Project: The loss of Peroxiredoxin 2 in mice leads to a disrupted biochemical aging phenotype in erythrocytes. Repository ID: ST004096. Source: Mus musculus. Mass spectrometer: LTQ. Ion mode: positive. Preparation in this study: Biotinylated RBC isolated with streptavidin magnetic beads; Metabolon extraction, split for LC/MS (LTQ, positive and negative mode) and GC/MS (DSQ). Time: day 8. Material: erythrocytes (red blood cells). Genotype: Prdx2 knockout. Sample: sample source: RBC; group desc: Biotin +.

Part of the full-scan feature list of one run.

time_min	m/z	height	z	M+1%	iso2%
6.38	279.1	7.8e4	-	-	-
6.38	324.3	2.0e5	-	-	-
6.38	163.1	7.3e4	-	-	-
6.39	195.8	7.3e5	-	-	-
6.39	151.1	3.0e5	-	-	-
6.39	182.0	9.9e4	-	-	-
6.40	195.2	1.5e5	-	-	-
6.40	169.1	1.0e5	-	-	-
6.41	135.2	1.4e5	-	-	-
6.41	168.1	7.4e4	-	-	-
6.42	152.1	1.1e5	-	-	-
6.43	164.0	1.6e5	-	-	-
6.44	209.8	8.8e4	-	-	-
6.44	194.0	7.2e4	-	-	-
6.45	369.3	8.2e4	-	-	-
6.46	150.1	1.1e5	-	-	-
6.51	195.2	1.2e5	-	-	-
6.69	394.4	7.9e4	-	-	-
6.75	148.1	1.6e5	-	-	-
6.75	145.1	1.2e5	-	-	-
